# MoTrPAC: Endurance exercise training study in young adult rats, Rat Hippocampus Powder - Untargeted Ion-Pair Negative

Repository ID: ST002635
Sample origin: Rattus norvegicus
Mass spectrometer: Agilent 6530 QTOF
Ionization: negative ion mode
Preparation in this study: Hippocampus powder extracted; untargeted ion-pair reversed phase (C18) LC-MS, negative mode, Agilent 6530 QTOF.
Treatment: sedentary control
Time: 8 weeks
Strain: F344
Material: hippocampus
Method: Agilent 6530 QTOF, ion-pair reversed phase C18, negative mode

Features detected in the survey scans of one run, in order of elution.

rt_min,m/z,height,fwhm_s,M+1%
9.96,532.983,1.9e3,15,-
9.96,1142.012,1.8e3,5,45
9.96,1136.029,1.6e3,6,-
9.96,730.978,1.5e3,6,-
9.96,831.965,1.4e3,10,-
9.96,1021.088,9.5e2,7,-
9.96,908.971,9.3e2,10,-
9.97,1088.004,3.4e3,6,-
9.97,1175.036,3.4e3,5,57
9.97,818.011,2.9e3,6,-
9.97,1120.028,1.8e3,5,49
9.97,1131.970,1.6e3,5,-
9.97,891.011,1.5e3,10,-
9.97,1179.987,1.4e3,6,-
9.97,773.085,1.2e3,14,-
9.97,839.989,1.0e3,7,-
9.97,893.899,1.0e3,7,-
9.99,1197.018,3.3e3,7,40
9.99,918.999,1.9e3,7,32
9.99,682.956,1.7e3,6,-
9.99,802.016,1.6e3,7,-
9.99,670.960,1.4e3,9,-
9.99,1132.992,1.3e3,4,-
9.99,980.933,1.2e3,6,48
9.99,674.990,1.1e3,6,-
9.99,690.985,1.1e3,4,-
9.99,912.986,1.1e3,5,-
9.99,978.935,1.0e3,5,67
10.00,769.990,3.7e3,7,28
10.00,1111.014,1.7e3,5,-
10.00,791.973,1.5e3,5,-
10.00,673.968,1.5e3,9,-
10.00,915.891,1.1e3,4,-
10.02,662.013,2.3e3,6,35
10.02,405.029,1.5e3,6,-
10.02,683.994,1.3e3,7,-
10.02,683.216,9.5e2,10,-
10.02,513.004,9.2e2,6,-
10.02,552.996,9.2e2,8,-
10.05,594.006,1.3e3,5,-
10.05,674.083,1.3e3,8,-
10.05,615.987,1.0e3,10,-
10.07,662.157,2.4e3,7,-
10.09,720.144,2.2e3,12,52
10.09,916.218,1.2e3,8,-
10.10,611.144,2.6e3,22,41
10.19,527.973,1.2e3,8,-
10.20,678.985,3.5e3,5,14
10.20,700.967,2.9e3,6,17
10.20,404.132,2.7e3,7,-
10.20,722.950,1.5e3,6,-
10.20,338.989,1.3e3,9,-
10.20,390.115,1.2e3,5,-
10.20,766.109,1.2e3,6,-
10.20,689.023,1.1e3,5,-
10.20,744.130,1.1e3,8,-
10.20,1040.962,1.0e3,4,-
10.20,1127.994,9.7e2,5,-
10.20,1062.945,9.3e2,6,-
10.22,744.933,9.6e2,5,-
10.22,867.964,9.1e2,8,-
10.24,762.169,1.5e3,9,48
10.24,734.160,1.3e3,22,-
10.24,527.969,1.3e3,14,-
10.25,302.043,2.2e3,7,-
10.25,435.138,1.8e3,4,-
10.27,217.066,2.6e3,6,-
10.27,726.169,1.2e3,9,-
10.27,387.024,1.1e3,8,-
10.29,422.088,2.5e3,5,-
10.29,457.119,1.2e3,4,-
10.29,299.070,1.1e3,5,-
10.29,472.000,9.7e2,6,-
10.30,909.378,1.8e3,7,-
10.32,61.989,3.8e3,22,-
10.35,890.290,9.3e2,6,-
10.37,752.095,4.1e3,8,28
10.37,1043.158,2.6e3,6,43
10.37,717.084,2.0e3,8,40
10.37,774.074,1.4e3,5,-
10.37,495.019,1.3e3,6,-
10.37,870.038,1.2e3,7,-
10.37,1065.137,1.2e3,9,-
10.37,985.177,1.2e3,6,-
10.37,683.166,9.7e2,11,-
10.39,289.068,4.1e3,5,-
10.39,963.195,2.8e3,4,38
10.39,637.123,1.9e3,5,-
10.39,689.088,1.8e3,6,31
10.39,665.064,1.8e3,8,-
10.39,1100.152,1.5e3,7,49
10.39,672.129,1.3e3,7,-
10.39,572.218,1.2e3,7,-
10.39,401.058,1.0e3,9,-
10.39,517.098,9.3e2,4,-
10.40,667.108,4.3e3,7,-
10.40,388.061,3.9e3,6,17
10.40,593.159,3.6e3,6,39
10.40,1056.185,3.6e3,6,49
10.40,128.036,3.5e3,5,-
